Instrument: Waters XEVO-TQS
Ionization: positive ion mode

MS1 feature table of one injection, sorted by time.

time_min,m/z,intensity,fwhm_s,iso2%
8.55,239.882,1.1e7,23,-
8.55,164.017,1.0e7,7,-
8.57,622.362,1.7e7,146,-
8.57,235.592,1.6e7,83,-
8.57,149.740,1.3e7,51,-
8.57,798.319,1.1e7,24,-
8.59,162.097,2.2e7,269,-
8.59,621.978,1.7e7,149,-
8.59,622.426,1.6e7,105,-
8.59,666.336,1.5e7,132,-
8.59,240.074,1.2e7,17,-
8.59,445.757,1.1e7,15,-
8.59,665.696,1.1e7,15,-
8.61,445.885,1.3e7,46,-
8.63,666.080,1.7e7,125,-
8.63,798.191,1.4e7,37,-
8.63,753.898,1.2e7,36,-
8.63,515.466,1.1e7,5,-
8.63,326.754,1.0e7,7,-
8.64,322.656,1.0e7,7,-
8.66,578.580,1.2e7,41,-
8.68,797.999,1.1e7,24,-
8.68,759.403,9.8e6,11,-
8.70,578.260,1.9e7,232,-
8.70,180.983,1.7e7,78,-
8.70,489.989,1.7e7,165,-
8.70,150.189,1.6e7,67,-
8.70,709.990,1.5e7,135,-
8.70,240.394,1.3e7,23,-
8.70,181.303,1.2e7,29,-
8.70,164.081,1.2e7,18,-
8.70,402.355,1.1e7,21,-
8.70,164.017,1.0e7,14,-
8.71,161.969,2.0e7,267,-
8.71,180.855,1.6e7,78,-
8.71,666.016,1.6e7,112,-
8.71,665.952,1.5e7,130,-
8.71,798.255,1.2e7,37,-
8.71,402.099,1.2e7,22,-
8.71,457.727,1.0e7,11,-
8.71,487.493,1.0e7,6,-
8.71,161.520,9.7e6,22,-
8.73,490.373,1.8e7,120,-
8.73,162.289,1.4e7,31,-
8.73,179.382,1.2e7,17,-
8.73,339.493,1.2e7,11,-
8.73,235.464,1.2e7,14,-
8.75,149.804,1.5e7,58,-
8.75,149.932,1.5e7,62,-
8.75,161.584,1.3e7,55,-
8.75,709.798,1.2e7,31,-
8.75,180.599,1.1e7,12,-
8.75,402.419,1.0e7,6,-
8.77,161.841,2.1e7,204,-
8.77,179.318,2.0e7,85,-
8.77,577.940,2.0e7,194,-
8.77,534.285,2.0e7,243,-
8.77,534.093,2.0e7,230,-
8.77,180.919,1.6e7,78,-
8.77,149.996,1.6e7,87,-
8.77,709.862,1.4e7,69,-
8.77,710.502,1.2e7,37,-
8.77,798.447,1.1e7,22,-
8.78,798.063,1.2e7,38,-
8.78,709.733,1.1e7,15,-
8.78,666.592,9.1e6,7,-
8.80,181.239,1.6e7,76,-
8.80,342.117,1.2e7,8,-
8.80,163.953,1.1e7,12,-
8.82,666.400,1.5e7,70,-
8.82,144.875,1.5e7,116,-
8.82,117.729,1.1e7,18,-
8.82,326.690,1.0e7,7,-
8.82,798.511,1.0e7,5,-
8.82,326.561,9.1e6,5,-
8.84,534.413,1.9e7,153,-
8.84,489.861,1.6e7,149,-
8.84,150.253,1.5e7,88,-
8.84,446.077,1.5e7,97,-
8.84,150.381,1.0e7,14,-
8.85,578.388,1.8e7,156,-
8.85,343.846,1.0e7,11,-
8.87,490.501,1.2e7,48,-
8.87,445.757,1.1e7,12,-
8.87,340.069,9.9e6,7,-
8.89,665.824,1.3e7,75,-
8.89,239.946,1.2e7,16,-
8.91,178.614,2.2e7,92,-
8.91,181.111,1.7e7,79,-
8.91,760.363,1.0e7,6,-
8.96,402.291,1.2e7,19,-
8.98,534.029,2.1e7,228,-
8.98,401.971,1.1e7,10,-
8.98,163.825,1.1e7,25,-
9.01,240.074,1.4e7,21,-
9.01,798.127,1.1e7,30,-
9.03,240.458,1.2e7,20,-
9.05,622.234,1.8e7,164,-
9.05,621.722,1.4e7,57,-
9.08,577.748,1.7e7,76,-
9.10,324.705,1.6e7,105,-
9.10,240.010,1.3e7,52,-
9.10,322.656,1.2e7,5,-
9.12,233.544,1.4e7,92,-
9.15,324.641,1.7e7,108,-
9.15,324.513,1.5e7,102,-
9.15,250.381,1.4e7,67,-
9.17,324.769,1.8e7,108,-
9.17,362.666,1.7e7,8,-
9.17,324.897,1.6e7,105,-
9.17,324.833,1.6e7,98,-
9.17,324.961,1.5e7,18,-
9.17,388.528,1.5e7,7,-
9.17,324.449,1.4e7,20,-
9.19,611.161,1.9e7,15,-
9.19,324.577,1.9e7,102,-
9.19,611.353,1.6e7,5,-
9.19,343.910,1.5e7,11,-
9.21,610.905,2.0e7,16,-
9.21,610.969,2.0e7,13,-
9.21,610.585,2.0e7,12,-
9.21,612.057,1.7e7,11,-
9.21,611.289,1.6e7,7,-
9.21,612.121,1.6e7,8,-
9.21,611.801,1.6e7,7,-
9.21,611.417,1.5e7,6,-
9.22,251.213,2.5e7,177,-
9.22,610.841,2.0e7,13,-
9.22,252.429,2.0e7,144,-
9.22,687.779,2.0e7,12,-
9.22,339.685,2.0e7,160,-
9.22,611.033,1.9e7,14,-
9.22,611.737,1.6e7,10,-
9.22,611.673,1.6e7,7,-
9.24,341.541,2.6e7,37,-
9.24,342.053,2.3e7,36,-
9.24,339.749,2.2e7,32,-
9.24,609.433,1.8e7,11,-
9.24,611.417,1.5e7,6,-
9.24,612.185,1.4e7,7,-
9.26,341.477,2.6e7,35,-
9.26,687.523,2.1e7,10,-
9.26,688.099,2.1e7,8,-
9.26,339.557,1.9e7,26,-
9.26,459.775,1.9e7,23,-
9.26,611.865,1.6e7,6,-
9.28,687.395,2.6e7,17,-
9.28,340.069,2.1e7,21,-
9.28,339.877,2.1e7,31,-
9.28,687.843,2.1e7,8,-
9.28,687.971,2.1e7,7,-
9.28,688.163,1.9e7,7,-
9.28,688.227,1.6e7,5,-
9.30,687.459,2.5e7,15,-
9.30,339.621,2.4e7,29,-
9.30,342.117,2.2e7,23,-
9.30,687.587,2.0e7,12,-
9.30,340.005,2.0e7,26,-
9.30,339.493,2.0e7,23,-
9.31,757.227,2.6e7,13,-
9.31,341.413,2.2e7,187,-
9.31,688.035,1.9e7,10,-
9.33,487.813,2.1e7,12,-
9.35,800.495,2.6e7,10,-
9.35,762.475,2.4e7,11,-
9.37,800.623,2.6e7,8,-
9.37,800.815,2.5e7,13,-
9.37,339.941,2.3e7,22,-
9.37,762.731,1.9e7,7,-
9.38,800.687,2.6e7,10,-
9.38,800.431,2.5e7,11,-
9.38,800.943,2.5e7,8,-
9.38,800.559,2.4e7,8,-
9.38,801.135,2.3e7,8,-
9.38,339.813,2.1e7,35,-
9.40,800.879,2.6e7,10,-
9.40,800.239,2.6e7,10,-
9.40,516.490,2.5e7,23,-
9.40,800.367,2.5e7,8,-
9.40,801.199,2.3e7,6,-
9.40,798.383,2.2e7,13,-
9.40,801.263,2.0e7,5,-
9.42,516.618,2.0e7,19,-
9.42,762.603,2.0e7,6,-
9.49,831.218,2.6e7,11,-
9.49,836.338,2.5e7,12,-
9.49,836.402,2.3e7,10,-
9.49,836.594,1.8e7,5,-
9.52,542.478,1.9e7,42,-
9.54,836.466,2.3e7,5,-
9.54,542.606,1.9e7,30,-
9.56,541.966,1.7e7,30,-
9.61,571.475,2.4e7,21,-
9.61,542.542,1.9e7,54,-
9.61,571.603,1.8e7,19,-
9.61,571.539,1.7e7,20,-
9.63,569.939,2.5e7,31,-
9.63,570.899,2.1e7,24,-
9.63,571.219,2.0e7,20,-
9.63,569.875,1.9e7,20,-
